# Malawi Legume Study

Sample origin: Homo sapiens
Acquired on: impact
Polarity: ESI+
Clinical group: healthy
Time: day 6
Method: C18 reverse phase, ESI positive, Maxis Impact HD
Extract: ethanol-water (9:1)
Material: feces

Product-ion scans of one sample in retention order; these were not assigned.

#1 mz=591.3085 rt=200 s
| Product m/z | Int. |
| --- | --- |
| 111.1210 | 10 |
| 215.1467 | 13 |
| 283.1418 | 8 |
| 337.1032 | 19 |
| 338.1249 | 9 |
| 343.1643 | 100 |
| 344.1740 | 24 |
| 345.1715 | 8 |
| 497.5103 | 8 |
| 591.3170 | 50 |

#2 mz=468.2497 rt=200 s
| Product m/z | Int. |
| --- | --- |
| 180.1025 | 9 |
| 197.1071 | 11 |
| 270.1441 | 17 |
| 285.1609 | 24 |
| 286.1635 | 10 |
| 343.1591 | 13 |
| 344.1747 | 50 |
| 345.1806 | 9 |
| 466.2908 | 12 |
| 468.2476 | 100 |

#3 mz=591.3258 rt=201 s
| Product m/z | Int. |
| --- | --- |
| 211.1272 | 10 |
| 338.0996 | 10 |
| 343.1661 | 100 |
| 344.1626 | 24 |
| 467.2346 | 16 |
| 468.2493 | 10 |
| 533.4860 | 9 |
| 571.2401 | 9 |
| 589.2950 | 9 |
| 591.3226 | 81 |

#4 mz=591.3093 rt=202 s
| Product m/z | Int. |
| --- | --- |
| 299.0956 | 13 |
| 343.0148 | 10 |
| 343.1278 | 10 |
| 343.1697 | 100 |
| 344.1698 | 24 |
| 392.1083 | 10 |
| 436.2195 | 10 |
| 466.2312 | 19 |
| 508.4605 | 12 |
| 523.5970 | 11 |

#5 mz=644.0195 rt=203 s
| Product m/z | Int. |
| --- | --- |
| 124.0755 | 71 |
| 136.0397 | 71 |
| 257.8065 | 100 |
| 356.3481 | 89 |
| 462.2148 | 76 |
| 480.4789 | 78 |
| 498.0267 | 73 |
| 544.6102 | 82 |
| 585.4347 | 76 |
| 639.3713 | 98 |

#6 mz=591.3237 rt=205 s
| Product m/z | Int. |
| --- | --- |
| 237.1243 | 5 |
| 241.1400 | 5 |
| 283.1486 | 11 |
| 343.1676 | 100 |
| 344.1706 | 12 |
| 345.1674 | 6 |
| 346.1559 | 7 |
| 536.5138 | 6 |
| 562.0674 | 5 |
| 591.3171 | 61 |

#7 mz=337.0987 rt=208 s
| Product m/z | Int. |
| --- | --- |
| 160.1333 | 5 |
| 162.0992 | 6 |
| 275.1361 | 9 |
| 289.1357 | 5 |
| 290.8998 | 6 |
| 303.1651 | 11 |
| 306.8927 | 5 |
| 316.1448 | 5 |
| 335.1348 | 5 |
| 337.1024 | 100 |

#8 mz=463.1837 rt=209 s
| Product m/z | Int. |
| --- | --- |
| 180.1040 | 14 |
| 197.0770 | 10 |
| 283.1479 | 11 |
| 314.1324 | 15 |
| 338.1987 | 11 |
| 351.0022 | 12 |
| 386.1843 | 10 |
| 415.7931 | 12 |
| 461.2141 | 13 |
| 463.1895 | 100 |

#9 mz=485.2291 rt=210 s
| Product m/z | Int. |
| --- | --- |
| 166.0914 | 19 |
| 167.0938 | 16 |
| 291.1700 | 35 |
| 299.6877 | 12 |
| 359.1732 | 10 |
| 360.1414 | 100 |
| 361.1475 | 16 |
| 404.3521 | 10 |
| 426.1621 | 11 |
| 468.1750 | 13 |

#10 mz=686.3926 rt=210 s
| Product m/z | Int. |
| --- | --- |
| 253.1026 | 15 |
| 342.1905 | 13 |
| 369.1812 | 20 |
| 438.1529 | 12 |
| 506.2621 | 66 |
| 507.2685 | 45 |
| 532.2804 | 18 |
| 557.9572 | 14 |
| 622.0276 | 15 |
| 686.3918 | 100 |

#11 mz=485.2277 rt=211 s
| Product m/z | Int. |
| --- | --- |
| 166.0837 | 5 |
| 227.1213 | 5 |
| 296.1290 | 8 |
| 360.1432 | 100 |
| 361.1468 | 15 |
| 435.0725 | 5 |
| 440.9090 | 5 |
| 467.1652 | 6 |
| 482.2598 | 5 |
| 483.2183 | 6 |

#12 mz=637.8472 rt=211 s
| Product m/z | Int. |
| --- | --- |
| 166.0897 | 14 |
| 198.1229 | 17 |
| 223.1164 | 16 |
| 226.1262 | 25 |
| 229.1548 | 100 |
| 340.1835 | 15 |
| 490.8050 | 14 |
| 571.1958 | 14 |
| 635.2920 | 15 |
| 635.3447 | 16 |
